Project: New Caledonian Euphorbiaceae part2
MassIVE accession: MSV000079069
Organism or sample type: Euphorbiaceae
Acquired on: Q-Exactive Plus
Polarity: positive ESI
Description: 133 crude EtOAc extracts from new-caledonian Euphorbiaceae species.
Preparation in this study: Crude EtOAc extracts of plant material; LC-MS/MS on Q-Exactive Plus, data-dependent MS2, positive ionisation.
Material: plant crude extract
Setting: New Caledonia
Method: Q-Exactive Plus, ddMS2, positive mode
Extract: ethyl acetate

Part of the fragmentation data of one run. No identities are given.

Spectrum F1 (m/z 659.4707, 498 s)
M/Z | 89.0604 | 375.1986 | 376.2016 | 659.4711
Intensity | 1 | 3 | 1 | 100

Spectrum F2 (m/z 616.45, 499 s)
M/Z | 63.8668 | 331.1732 | 616.4482
Intensity | 3 | 3 | 100

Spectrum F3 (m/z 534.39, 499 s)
M/Z | 63.9225 | 117.0337 | 145.0286 | 146.0319 | 177.0548 | 178.0581
Intensity | 4 | 3 | 42 | 6 | 100 | 16

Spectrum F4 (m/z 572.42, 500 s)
M/Z | 63.9941 | 63.9978 | 287.1472 | 572.4225
Intensity | 2 | 2 | 3 | 100

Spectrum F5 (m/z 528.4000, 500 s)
M/Z | 63.8857 | 243.1201 | 528.3952
Intensity | 3 | 3 | 100

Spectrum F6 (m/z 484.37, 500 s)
M/Z | 63.9329 | 199.0942 | 484.3691
Intensity | 3 | 2 | 100

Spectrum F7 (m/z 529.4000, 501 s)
M/Z | 89.0602 | 243.1207 | 244.1240 | 529.4036
Intensity | 1 | 1 | 1 | 100

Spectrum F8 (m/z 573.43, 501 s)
M/Z | 287.1467 | 288.1500 | 573.4309
Intensity | 1 | 1 | 100

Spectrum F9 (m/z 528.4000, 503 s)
M/Z | 89.0602 | 243.1203 | 528.3951
Intensity | 2 | 3 | 100

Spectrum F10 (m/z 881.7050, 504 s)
M/Z | 81.0704 | 95.0859 | 597.4335 | 598.4375 | 881.6958
Intensity | 1 | 1 | 3 | 1 | 100

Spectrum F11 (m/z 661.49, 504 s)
M/Z | 660.4738 | 661.4846
Intensity | 25 | 100

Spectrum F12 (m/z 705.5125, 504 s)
M/Z | 81.0703 | 281.0098 | 705.5106
Intensity | 1 | 2 | 100

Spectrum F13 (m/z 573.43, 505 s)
M/Z | 81.0704 | 573.4325
Intensity | 1 | 100

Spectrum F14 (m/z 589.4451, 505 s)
M/Z | 58.0658 | 81.0705 | 85.0770 | 89.0603 | 93.0703 | 95.0859 | 107.0862 | 109.1018 | 119.0860 | 121.1017 | 133.1016 | 140.9901 | 177.0560 | 333.2040 | 452.4575
Intensity | 37 | 100 | 52 | 52 | 74 | 78 | 46 | 92 | 71 | 51 | 46 | 37 | 45 | 63 | 45

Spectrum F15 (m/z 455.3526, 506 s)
M/Z | 57.0706 | 69.0705 | 81.0704 | 93.0704 | 95.0860 | 107.0860 | 109.1016 | 121.1013 | 123.1171 | 125.0964 | 135.1169 | 139.1118 | 149.0962 | 149.1325 | 153.0911 | 163.1484 | 167.1067 | 177.0912 | 181.1224 | 195.1018 | 251.1642 | 252.1679
Intensity | 7 | 9 | 16 | 10 | 24 | 22 | 19 | 34 | 15 | 6 | 19 | 7 | 13 | 17 | 11 | 7 | 61 | 17 | 6 | 69 | 100 | 9

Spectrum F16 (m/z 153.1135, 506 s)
M/Z | 58.0659 | 59.0612 | 68.0502 | 69.0453 | 70.0658 | 71.0611 | 72.0450 | 72.0815 | 83.0610 | 85.0766 | 94.0656 | 95.0609 | 97.0765 | 109.0764 | 110.0717 | 111.0802 | 111.0919 | 112.0874 | 122.0715 | 126.1028 | 136.0871 | 153.1135
Intensity | 4 | 5 | 9 | 6 | 19 | 7 | 4 | 4 | 4 | 16 | 4 | 18 | 7 | 9 | 23 | 14 | 27 | 64 | 5 | 5 | 34 | 100

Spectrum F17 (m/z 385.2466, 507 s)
M/Z | 57.0707 | 71.0863 | 102.0126 | 118.9736 | 160.9953 | 231.0995 | 273.1206 | 274.1235 | 385.2455
Intensity | 4 | 4 | 41 | 7 | 80 | 2 | 100 | 6 | 30

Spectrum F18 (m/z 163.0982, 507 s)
M/Z | 54.0346 | 56.0503 | 64.0899 | 68.0501 | 81.0453 | 82.0531 | 83.0610 | 93.0703 | 95.0609 | 97.0765 | 107.0861 | 113.9641 | 120.0561 | 121.0642 | 121.0765 | 121.1014 | 122.0716 | 123.0794 | 136.0871 | 140.0821 | 146.0712 | 163.0980
Intensity | 87 | 3 | 7 | 4 | 73 | 5 | 3 | 3 | 13 | 5 | 6 | 7 | 5 | 8 | 5 | 4 | 97 | 6 | 39 | 6 | 4 | 100

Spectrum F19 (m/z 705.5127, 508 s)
M/Z | 81.0706 | 83.0863 | 95.0861 | 112.0876 | 121.1017 | 133.0869 | 133.1017 | 705.5124
Intensity | 1 | 1 | 1 | 1 | 1 | 1 | 1 | 100

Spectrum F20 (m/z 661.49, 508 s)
M/Z | 57.0706 | 89.0605 | 661.4864
Intensity | 1 | 2 | 100

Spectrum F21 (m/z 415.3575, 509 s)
M/Z | 57.0707 | 69.0706 | 71.0861 | 81.0704 | 83.0860 | 95.0860 | 97.1015 | 107.0858 | 109.1016 | 121.1014 | 123.1173 | 133.1013 | 135.1169 | 145.1013 | 147.1174 | 151.0755 | 157.1012 | 159.1169 | 175.1114 | 379.3367 | 397.3466 | 415.3582
Intensity | 40 | 25 | 33 | 100 | 34 | 88 | 41 | 35 | 46 | 26 | 23 | 20 | 32 | 23 | 22 | 27 | 28 | 25 | 48 | 30 | 55 | 89

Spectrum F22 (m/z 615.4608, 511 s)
M/Z | 69.0706 | 81.0705 | 89.0604 | 95.0863 | 119.0861 | 207.0995 | 208.1035 | 229.9407 | 331.1727
Intensity | 2 | 2 | 8 | 3 | 2 | 100 | 5 | 2 | 2

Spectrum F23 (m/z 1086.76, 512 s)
M/Z | 1085.7568 | 1086.7596
Intensity | 89 | 100

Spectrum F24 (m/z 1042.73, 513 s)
M/Z | 1041.7299 | 1042.7324
Intensity | 91 | 100

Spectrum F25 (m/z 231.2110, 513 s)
M/Z | 63.9563 | 69.0706 | 81.0705 | 83.0862 | 93.0705 | 95.0861 | 97.1019 | 105.0704 | 107.0860 | 109.1017 | 119.0860 | 121.1016 | 123.1172 | 133.1015 | 135.1172 | 137.1329 | 147.1171 | 149.1328 | 161.1328 | 175.1485 | 189.1640 | 231.2111
Intensity | 13 | 19 | 23 | 10 | 16 | 54 | 7 | 9 | 33 | 45 | 11 | 53 | 45 | 12 | 52 | 11 | 31 | 30 | 40 | 35 | 11 | 100

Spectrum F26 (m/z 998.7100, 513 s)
M/Z | 997.7039 | 998.7074
Intensity | 95 | 100

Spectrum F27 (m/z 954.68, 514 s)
M/Z | 953.6769 | 954.6801
Intensity | 100 | 99

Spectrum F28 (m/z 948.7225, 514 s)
M/Z | 69.0709 | 71.0865 | 73.0294 | 73.0658 | 83.0865 | 85.1021 | 87.0450 | 89.0606 | 97.1021 | 111.1178 | 117.0918 | 133.0867 | 177.1130
Intensity | 4 | 27 | 2 | 10 | 5 | 18 | 15 | 100 | 5 | 2 | 5 | 21 | 3

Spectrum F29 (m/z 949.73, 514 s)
M/Z | 69.0709 | 71.0865 | 73.0294 | 73.0657 | 83.0864 | 85.1021 | 86.1054 | 87.0449 | 89.0606 | 90.0639 | 97.1020 | 111.1180 | 117.0919 | 133.0867 | 177.1133
Intensity | 4 | 27 | 2 | 10 | 5 | 19 | 2 | 16 | 100 | 5 | 6 | 2 | 6 | 22 | 3

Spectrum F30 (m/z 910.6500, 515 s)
M/Z | 909.6496 | 910.6525
Intensity | 93 | 100

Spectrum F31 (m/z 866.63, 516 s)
M/Z | 865.6235 | 866.6271
Intensity | 97 | 100

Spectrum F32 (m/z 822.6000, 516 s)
M/Z | 64.2039 | 822.5996
Intensity | 3 | 100

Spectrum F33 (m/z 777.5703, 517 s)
M/Z | 777.5703
Intensity | 100

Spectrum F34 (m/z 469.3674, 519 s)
M/Z | 69.0705 | 81.0704 | 93.0704 | 95.0860 | 107.0860 | 109.1016 | 111.0808 | 121.1014 | 123.1171 | 125.0962 | 135.1170 | 149.0965 | 149.1327 | 153.0912 | 163.1484 | 167.1068 | 177.0912 | 177.1273 | 195.1017 | 195.1383 | 265.1799 | 266.1828
Intensity | 8 | 14 | 8 | 21 | 17 | 19 | 9 | 26 | 12 | 5 | 12 | 7 | 18 | 6 | 7 | 36 | 11 | 6 | 34 | 7 | 100 | 11

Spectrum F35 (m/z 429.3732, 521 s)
M/Z | 57.0707 | 69.0706 | 71.0862 | 81.0705 | 83.0861 | 85.1018 | 95.0860 | 97.1017 | 107.0860 | 109.1015 | 111.1171 | 121.1014 | 123.1170 | 135.1169 | 145.1010 | 147.1169 | 157.1015 | 159.1170 | 175.1120 | 393.3513 | 411.3626 | 429.3727
Intensity | 34 | 42 | 38 | 100 | 31 | 26 | 88 | 28 | 28 | 44 | 19 | 23 | 27 | 26 | 19 | 27 | 24 | 36 | 56 | 22 | 49 | 69

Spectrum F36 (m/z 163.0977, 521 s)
M/Z | 54.0345 | 68.0501 | 80.0374 | 81.0452 | 82.0531 | 83.0607 | 95.0607 | 97.0765 | 107.0859 | 113.9636 | 117.0337 | 120.0557 | 121.0638 | 121.0762 | 122.0714 | 123.0804 | 135.0441 | 136.0868 | 140.0817 | 145.0284 | 146.0711 | 163.0977
Intensity | 93 | 3 | 3 | 73 | 4 | 3 | 12 | 4 | 4 | 4 | 8 | 4 | 9 | 6 | 100 | 6 | 19 | 43 | 6 | 12 | 3 | 99

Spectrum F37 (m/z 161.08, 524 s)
M/Z | 54.0350 | 63.9543 | 68.0507 | 79.0303 | 80.0385 | 81.0458 | 92.0508 | 93.0460 | 95.0616 | 96.0456 | 105.0712 | 107.0616 | 119.0616 | 119.0867 | 120.0569 | 121.0649 | 133.0647 | 133.1023 | 134.0726 | 135.0676 | 138.0674 | 161.0836
Intensity | 3 | 9 | 12 | 16 | 4 | 3 | 4 | 23 | 6 | 5 | 5 | 3 | 6 | 6 | 61 | 48 | 4 | 3 | 21 | 4 | 5 | 100

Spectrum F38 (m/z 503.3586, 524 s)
M/Z | 81.0711 | 91.0555 | 93.0710 | 95.0867 | 105.0713 | 107.0868 | 109.1024 | 117.0711 | 121.1024 | 123.1180 | 135.1180 | 149.0975 | 149.1338 | 167.1080 | 177.0925 | 183.1182 | 195.1033 | 205.1973 | 211.1137 | 253.1623 | 299.1667 | 300.1699
Intensity | 44 | 36 | 14 | 24 | 16 | 21 | 24 | 69 | 100 | 13 | 22 | 10 | 32 | 58 | 22 | 19 | 57 | 21 | 10 | 11 | 96 | 16

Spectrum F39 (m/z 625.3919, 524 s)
M/Z | 57.0711 | 71.0867 | 85.1026 | 89.0609 | 95.0871 | 109.1026 | 121.1024 | 201.0176 | 202.0210 | 625.3922
Intensity | 5 | 3 | 3 | 12 | 3 | 3 | 3 | 100 | 4 | 15

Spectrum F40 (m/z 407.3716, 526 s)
M/Z | 81.0711 | 93.0711 | 95.0867 | 107.0868 | 109.1023 | 119.0866 | 121.1024 | 123.1180 | 133.1024 | 135.1180 | 137.1336 | 147.1181 | 149.1337 | 159.1183 | 161.1335 | 175.1497 | 187.1500 | 189.1655 | 201.1654 | 203.1811 | 215.1809 | 407.3711
Intensity | 61 | 26 | 100 | 58 | 87 | 33 | 70 | 57 | 44 | 59 | 39 | 39 | 58 | 24 | 41 | 30 | 27 | 35 | 29 | 93 | 37 | 36

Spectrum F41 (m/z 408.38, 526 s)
M/Z | 69.0711 | 81.0711 | 93.0710 | 95.0867 | 107.0867 | 109.1024 | 119.0867 | 121.1024 | 123.1180 | 133.1024 | 135.1180 | 137.1337 | 147.1181 | 149.1337 | 159.1183 | 161.1339 | 163.1493 | 175.1494 | 189.1655 | 201.1653 | 203.1811 | 215.1812
Intensity | 22 | 53 | 27 | 100 | 59 | 68 | 32 | 55 | 45 | 38 | 58 | 32 | 41 | 48 | 22 | 39 | 21 | 25 | 30 | 26 | 69 | 27

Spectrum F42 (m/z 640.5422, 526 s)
M/Z | 57.0711 | 69.0710 | 71.0867 | 73.0660 | 83.0867 | 85.1024 | 87.0454 | 89.0609 | 97.1022 | 133.0872 | 177.1136 | 283.2653
Intensity | 36 | 5 | 28 | 7 | 5 | 17 | 6 | 100 | 5 | 24 | 4 | 4

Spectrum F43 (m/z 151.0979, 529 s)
M/Z | 56.0502 | 67.0297 | 68.0501 | 69.0454 | 81.0453 | 82.0655 | 83.0609 | 84.0561 | 93.0452 | 95.0609 | 97.0765 | 107.0604 | 109.0642 | 109.0765 | 110.0716 | 111.0794 | 122.0714 | 123.0920 | 124.0871 | 134.0713 | 135.0914 | 151.0977
Intensity | 3 | 8 | 13 | 12 | 3 | 6 | 9 | 7 | 4 | 4 | 5 | 3 | 3 | 17 | 51 | 69 | 6 | 3 | 16 | 13 | 3 | 100

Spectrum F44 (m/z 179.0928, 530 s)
M/Z | 56.0138 | 56.0502 | 68.0500 | 83.0608 | 95.0608 | 96.0559 | 97.0400 | 97.0764 | 109.0763 | 110.0716 | 112.0873 | 120.0559 | 121.0764 | 122.0715 | 136.0868 | 137.0822 | 137.1070 | 138.1025 | 139.0979 | 161.0823 | 162.1027 | 179.0929
Intensity | 44 | 3 | 7 | 3 | 30 | 4 | 26 | 5 | 3 | 10 | 5 | 6 | 3 | 3 | 13 | 100 | 3 | 9 | 3 | 6 | 7 | 20

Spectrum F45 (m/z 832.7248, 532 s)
M/Z | 71.0862 | 85.1017 | 89.0602 | 133.0861 | 311.2944 | 312.2977
Intensity | 5 | 3 | 12 | 3 | 100 | 11

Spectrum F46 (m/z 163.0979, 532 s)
M/Z | 54.0346 | 68.0501 | 80.0376 | 81.0453 | 82.0532 | 95.0608 | 97.0763 | 107.0858 | 110.0718 | 113.9639 | 117.0336 | 120.0559 | 121.0639 | 121.0761 | 122.0715 | 123.0802 | 135.0441 | 136.0870 | 140.0817 | 145.0288 | 146.0710 | 163.0978
Intensity | 88 | 3 | 3 | 71 | 5 | 13 | 5 | 3 | 3 | 9 | 3 | 4 | 9 | 6 | 100 | 7 | 6 | 48 | 5 | 4 | 5 | 97

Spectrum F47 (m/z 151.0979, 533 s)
M/Z | 56.0502 | 67.0297 | 68.0501 | 69.0454 | 82.0657 | 83.0609 | 84.0561 | 93.0451 | 95.0609 | 95.0860 | 97.0766 | 107.0607 | 109.0765 | 110.0716 | 110.0834 | 111.0794 | 122.0714 | 123.0919 | 124.0871 | 134.0712 | 135.0919 | 151.0977
Intensity | 3 | 6 | 14 | 11 | 6 | 11 | 6 | 3 | 4 | 3 | 5 | 3 | 16 | 50 | 7 | 69 | 4 | 4 | 17 | 13 | 3 | 100

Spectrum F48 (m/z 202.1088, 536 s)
M/Z | 68.0499 | 79.0296 | 93.0452 | 95.0606 | 119.0602 | 120.0558 | 121.0639 | 134.0714 | 145.1010 | 159.1165 | 161.0821 | 162.0884 | 175.0979 | 179.0928 | 202.1089
Intensity | 3 | 4 | 5 | 3 | 3 | 19 | 5 | 5 | 3 | 2 | 100 | 6 | 4 | 6 | 21

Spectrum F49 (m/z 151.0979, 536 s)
M/Z | 56.0502 | 67.0297 | 68.0331 | 68.0501 | 69.0453 | 82.0657 | 83.0609 | 84.0561 | 93.0452 | 95.0608 | 97.0764 | 107.0607 | 109.0764 | 110.0716 | 110.0835 | 111.0794 | 122.0714 | 123.0919 | 124.0871 | 134.0713 | 135.0918 | 151.0977
Intensity | 3 | 7 | 3 | 13 | 10 | 5 | 10 | 6 | 3 | 5 | 5 | 3 | 17 | 49 | 7 | 72 | 4 | 4 | 16 | 12 | 5 | 100

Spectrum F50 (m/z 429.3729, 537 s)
M/Z | 57.0706 | 69.0705 | 71.0860 | 81.0703 | 83.0860 | 85.1015 | 95.0859 | 97.1014 | 107.0857 | 109.1015 | 111.1171 | 119.0857 | 133.1013 | 147.1166 | 149.0960 | 159.1171 | 163.1117 | 164.0831 | 165.0909 | 175.1116 | 191.1073 | 205.1223
Intensity | 38 | 25 | 34 | 27 | 17 | 17 | 36 | 21 | 16 | 21 | 14 | 15 | 14 | 16 | 18 | 13 | 22 | 15 | 100 | 18 | 16 | 14

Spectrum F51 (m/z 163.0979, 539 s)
M/Z | 54.0346 | 68.0500 | 72.9377 | 80.0373 | 81.0452 | 82.0531 | 83.0611 | 95.0607 | 97.0764 | 107.0859 | 113.9640 | 120.0557 | 121.0641 | 121.0763 | 122.0714 | 123.0802 | 131.9743 | 136.0869 | 137.0907 | 140.0818 | 146.0712 | 163.0977
Intensity | 100 | 3 | 3 | 3 | 70 | 3 | 2 | 13 | 5 | 3 | 12 | 3 | 8 | 5 | 100 | 7 | 3 | 48 | 2 | 6 | 5 | 100

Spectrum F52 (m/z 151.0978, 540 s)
M/Z | 56.0501 | 67.0297 | 68.0501 | 69.0453 | 70.0657 | 82.0656 | 83.0609 | 84.0560 | 93.0450 | 95.0608 | 97.0764 | 107.0606 | 109.0764 | 110.0716 | 110.0834 | 111.0794 | 122.0714 | 123.0919 | 124.0870 | 134.0713 | 135.0914 | 151.0975
Intensity | 3 | 7 | 11 | 11 | 3 | 5 | 9 | 6 | 3 | 5 | 5 | 3 | 16 | 48 | 6 | 66 | 5 | 4 | 15 | 12 | 4 | 100

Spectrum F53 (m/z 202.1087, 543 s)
M/Z | 68.0500 | 79.0295 | 93.0451 | 95.0607 | 119.0605 | 120.0558 | 121.0640 | 134.0711 | 161.0821 | 162.0884 | 175.0979 | 179.0923 | 202.1087
Intensity | 3 | 7 | 6 | 2 | 3 | 19 | 5 | 5 | 100 | 6 | 5 | 5 | 18

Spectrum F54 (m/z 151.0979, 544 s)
M/Z | 67.0297 | 68.0331 | 68.0501 | 69.0453 | 81.0452 | 82.0656 | 83.0608 | 84.0561 | 93.0452 | 95.0607 | 97.0764 | 107.0607 | 109.0764 | 110.0716 | 110.0835 | 111.0794 | 122.0714 | 123.0917 | 124.0870 | 134.0713 | 135.0917 | 151.0976
Intensity | 7 | 3 | 12 | 10 | 3 | 6 | 9 | 6 | 3 | 4 | 5 | 4 | 18 | 48 | 7 | 73 | 4 | 4 | 17 | 12 | 5 | 100

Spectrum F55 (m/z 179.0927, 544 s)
M/Z | 56.0138 | 68.0501 | 83.0607 | 95.0608 | 96.0561 | 97.0400 | 97.0764 | 109.0761 | 110.0716 | 111.0915 | 112.0872 | 120.0557 | 121.0763 | 122.0713 | 124.0872 | 136.0869 | 137.0821 | 137.1070 | 138.1026 | 161.0823 | 162.1026 | 179.0928
Intensity | 41 | 7 | 2 | 28 | 4 | 23 | 5 | 3 | 9 | 4 | 4 | 6 | 3 | 3 | 3 | 12 | 100 | 4 | 9 | 5 | 7 | 19

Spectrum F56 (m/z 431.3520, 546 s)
M/Z | 57.0706 | 69.0706 | 71.0862 | 81.0704 | 83.0860 | 85.1017 | 95.0860 | 109.1015 | 137.0597 | 151.0755 | 165.0548 | 165.0911 | 167.0703 | 175.0753 | 177.0910 | 179.0703 | 179.1064 | 189.0911 | 193.0862 | 203.1068 | 207.1017 | 221.1176
Intensity | 29 | 12 | 27 | 8 | 9 | 13 | 9 | 6 | 7 | 36 | 15 | 18 | 100 | 5 | 7 | 9 | 5 | 11 | 14 | 9 | 15 | 5

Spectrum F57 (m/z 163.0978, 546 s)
M/Z | 54.0346 | 56.0503 | 68.0503 | 72.9377 | 80.0375 | 81.0453 | 82.0532 | 95.0609 | 97.0766 | 107.0606 | 109.0765 | 113.9640 | 120.0558 | 121.0645 | 121.0762 | 122.0716 | 123.0802 | 131.9743 | 136.0871 | 140.0818 | 146.0712 | 163.0979
Intensity | 88 | 3 | 3 | 4 | 4 | 73 | 5 | 13 | 5 | 3 | 2 | 17 | 4 | 6 | 6 | 99 | 7 | 3 | 50 | 4 | 6 | 100

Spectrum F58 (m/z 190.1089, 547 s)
M/Z | 66.0344 | 67.0297 | 80.0499 | 81.0452 | 95.0607 | 107.0607 | 108.0562 | 109.0763 | 110.0715 | 111.0794 | 122.0715 | 124.0869 | 134.0714 | 147.0663 | 148.0868 | 149.0819 | 150.0900 | 150.1026 | 163.0976 | 167.0067 | 173.0821 | 190.1081
Intensity | 16 | 16 | 34 | 9 | 8 | 56 | 24 | 10 | 15 | 11 | 24 | 8 | 8 | 9 | 66 | 100 | 38 | 8 | 20 | 9 | 22 | 65

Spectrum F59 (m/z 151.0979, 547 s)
M/Z | 56.0501 | 58.0658 | 59.0611 | 67.0297 | 68.0501 | 69.0454 | 82.0656 | 83.0609 | 84.0561 | 93.0452 | 95.0607 | 97.0764 | 109.0765 | 110.0716 | 110.0835 | 111.0794 | 122.0715 | 123.0919 | 124.0871 | 134.0713 | 135.0916 | 151.0977
Intensity | 3 | 3 | 3 | 7 | 11 | 10 | 6 | 10 | 7 | 3 | 5 | 4 | 18 | 50 | 7 | 75 | 4 | 4 | 18 | 13 | 5 | 100

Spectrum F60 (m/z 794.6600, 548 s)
M/Z | 65.8826 | 79.0548 | 81.0704 | 85.0767 | 87.0920 | 93.0704 | 95.0861 | 107.0862 | 109.1022 | 112.0876 | 135.1173 | 311.2964 | 509.3816 | 769.9893 | 794.6597
Intensity | 1 | 1 | 2 | 2 | 1 | 1 | 1 | 1 | 1 | 1 | 1 | 1 | 2 | 1 | 100
